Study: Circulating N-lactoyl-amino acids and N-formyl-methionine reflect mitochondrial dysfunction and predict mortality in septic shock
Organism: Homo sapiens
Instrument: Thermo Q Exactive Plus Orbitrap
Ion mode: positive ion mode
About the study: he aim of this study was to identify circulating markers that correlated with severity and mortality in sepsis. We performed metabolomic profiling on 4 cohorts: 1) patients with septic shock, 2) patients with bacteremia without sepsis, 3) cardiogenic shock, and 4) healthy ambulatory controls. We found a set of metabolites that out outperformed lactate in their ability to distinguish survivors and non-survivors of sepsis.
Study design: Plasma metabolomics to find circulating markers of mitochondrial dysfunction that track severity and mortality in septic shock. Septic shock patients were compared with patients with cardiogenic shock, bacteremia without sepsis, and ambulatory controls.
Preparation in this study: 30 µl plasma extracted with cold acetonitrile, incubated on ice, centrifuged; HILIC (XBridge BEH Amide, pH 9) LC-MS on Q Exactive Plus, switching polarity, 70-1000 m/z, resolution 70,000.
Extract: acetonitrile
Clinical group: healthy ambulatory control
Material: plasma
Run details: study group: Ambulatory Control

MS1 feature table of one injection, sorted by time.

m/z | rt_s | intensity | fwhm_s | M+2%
415.211 | 861 | 1.1e5 | 9 | -
134.071 | 861 | 1.1e5 | 17 | -
288.253 | 861 | 9.3e4 | 9 | -
432.238 | 861 | 7.1e4 | 9 | -
258.243 | 861 | 5.9e4 | 8 | -
358.201 | 861 | 5.6e4 | 10 | -
158.154 | 861 | 5.3e4 | 10 | -
473.265 | 861 | 4.3e4 | 8 | -
148.087 | 861 | 3.8e4 | 17 | -
460.269 | 861 | 3.7e4 | 8 | -
179.118 | 861 | 3.5e4 | 10 | -
136.087 | 861 | 3.3e4 | 17 | -
290.269 | 862 | 6.0e5 | 8 | -
313.143 | 862 | 4.0e5 | 12 | -
205.086 | 862 | 1.1e5 | 13 | -
128.107 | 862 | 8.9e4 | 246 | -
256.263 | 862 | 8.3e4 | 8 | -
262.238 | 862 | 8.3e4 | 9 | -
282.279 | 862 | 6.8e4 | 8 | -
263.038 | 862 | 6.0e4 | 113 | -
318.300 | 862 | 5.2e4 | 9 | -
297.022 | 862 | 4.3e4 | 98 | -
110.071 | 863 | 2.4e5 | 70 | -
125.107 | 866 | 1.1e5 | 10 | -
758.569 | 866 | 6.9e4 | 10 | -
782.569 | 866 | 3.7e4 | 9 | -
217.083 | 866 | 3.4e4 | 17 | -
125.082 | 866 | 3.0e4 | 21 | -
230.248 | 867 | 3.9e4 | 8 | -
198.185 | 867 | 3.3e4 | 16 | -
142.123 | 869 | 1.1e5 | 18 | -
144.927 | 869 | 1.0e5 | 30 | -
258.279 | 869 | 9.6e4 | 9 | -
156.138 | 869 | 4.1e4 | 18 | -
172.170 | 869 | 3.3e4 | 9 | -
122.096 | 870 | 6.6e5 | 8 | -
353.027 | 870 | 8.3e4 | 35 | -
311.163 | 870 | 3.1e4 | 51 | -
331.045 | 871 | 1.9e5 | 42 | -
278.903 | 871 | 5.8e4 | 72 | -
382.200 | 871 | 5.5e4 | 88 | -
337.049 | 871 | 4.2e4 | 38 | -
218.936 | 871 | 3.5e4 | 60 | -
274.274 | 873 | 7.6e4 | 8 | -
302.939 | 873 | 4.3e4 | 52 | -
361.020 | 873 | 4.1e4 | 39 | -
246.243 | 874 | 1.6e5 | 8 | -
218.211 | 877 | 4.4e4 | 8 | -
139.123 | 878 | 7.4e4 | 10 | -
242.973 | 878 | 3.3e4 | 55 | -
216.099 | 879 | 3.3e4 | 12 | -
339.038 | 881 | 1.1e5 | 41 | -
346.310 | 881 | 8.9e4 | 8 | -
304.300 | 882 | 1.8e5 | 9 | -
281.048 | 882 | 1.6e5 | 114 | -
348.326 | 882 | 1.1e5 | 7 | -
430.161 | 882 | 1.0e5 | 137 | -
315.067 | 882 | 9.4e4 | 41 | -
224.095 | 882 | 9.3e4 | 54 | -
396.916 | 882 | 8.2e4 | 50 | 15
219.174 | 882 | 4.5e4 | 7 | -
382.877 | 882 | 3.9e4 | 60 | -
317.056 | 883 | 3.1e5 | 51 | -
242.284 | 883 | 3.8e4 | 7 | -
332.331 | 883 | 3.6e4 | 12 | -
230.248 | 884 | 2.9e5 | 8 | -
270.279 | 884 | 4.0e4 | 9 | -
359.124 | 887 | 2.3e5 | 66 | -
202.216 | 887 | 1.2e5 | 7 | -
338.163 | 887 | 5.0e4 | 51 | -
272.295 | 887 | 3.9e4 | 8 | -
194.102 | 887 | 3.6e4 | 159 | -
318.059 | 887 | 3.5e4 | 48 | -
337.142 | 888 | 1.9e5 | 137 | -
391.960 | 888 | 8.4e4 | 42 | -
266.106 | 888 | 7.9e4 | 83 | -
312.155 | 888 | 4.2e4 | 49 | -
174.185 | 888 | 3.7e4 | 12 | -
302.982 | 888 | 3.7e4 | 53 | -
324.147 | 888 | 3.5e4 | 80 | -
290.105 | 890 | 3.2e4 | 84 | -
205.170 | 890 | 3.1e4 | 14 | -
289.071 | 894 | 9.0e4 | 76 | -
243.134 | 894 | 7.6e4 | 81 | -
364.142 | 894 | 6.7e4 | 62 | -
288.087 | 894 | 6.7e4 | 76 | -
360.985 | 894 | 6.4e4 | 62 | -
400.887 | 894 | 6.0e4 | 60 | -
330.098 | 894 | 6.0e4 | 83 | -
408.180 | 894 | 5.4e4 | 139 | -
310.132 | 894 | 4.9e4 | 77 | -
375.098 | 894 | 4.6e4 | 76 | -
278.106 | 894 | 4.5e4 | 74 | -
346.131 | 894 | 4.1e4 | 67 | -
355.011 | 894 | 3.9e4 | 59 | -
360.128 | 894 | 3.5e4 | 64 | -
248.095 | 894 | 3.0e4 | 51 | -
75.055 | 895 | 5.1e5 | 444 | -
191.154 | 895 | 1.3e5 | 14 | -
275.094 | 895 | 5.8e4 | 79 | -
386.124 | 896 | 9.1e4 | 67 | -
165.139 | 897 | 7.0e4 | 10 | -
118.123 | 900 | 4.6e5 | 406 | -
177.139 | 901 | 1.9e5 | 12 | -
322.910 | 901 | 7.7e4 | 67 | -
304.899 | 901 | 4.6e4 | 67 | -
185.165 | 901 | 3.8e4 | 8 | -
137.107 | 903 | 2.4e5 | 12 | -
120.081 | 903 | 2.3e5 | 12 | -
265.116 | 904 | 5.4e4 | 46 | -
118.123 | 905 | 5.0e5 | 5 | -
74.096 | 905 | 4.6e5 | 429 | -
136.112 | 907 | 4.3e4 | 8 | -
338.884 | 907 | 3.3e4 | 62 | -
244.933 | 907 | 3.0e4 | 46 | -
88.112 | 908 | 3.0e4 | 349 | -
100.112 | 909 | 4.3e5 | 30 | -
346.946 | 911 | 3.6e4 | 62 | -
118.123 | 912 | 4.7e5 | 7 | -
518.900 | 912 | 3.8e4 | 47 | -
700.627 | 913 | 6.8e4 | 22 | 14
122.081 | 915 | 6.4e5 | 13 | -
144.982 | 915 | 1.8e5 | 76 | 48
513.945 | 916 | 3.8e4 | 39 | -
104.107 | 920 | 5.6e4 | 22 | -
199.180 | 920 | 4.5e4 | 74 | -
415.211 | 920 | 3.1e4 | 25 | -
760.584 | 924 | 9.4e4 | 16 | -
784.584 | 924 | 8.8e4 | 16 | -
107.967 | 924 | 6.2e4 | 30 | -
80.948 | 924 | 5.9e4 | 66 | -
806.568 | 924 | 5.6e4 | 13 | -
810.600 | 924 | 4.0e4 | 16 | -
101.115 | 924 | 3.5e4 | 37 | -
758.569 | 925 | 2.4e5 | 15 | -
782.569 | 925 | 1.2e5 | 15 | -
786.600 | 925 | 8.5e4 | 17 | -
151.098 | 928 | 8.1e5 | 4 | -
109.076 | 928 | 5.8e5 | 4 | -
99.092 | 928 | 4.1e5 | 4 | -
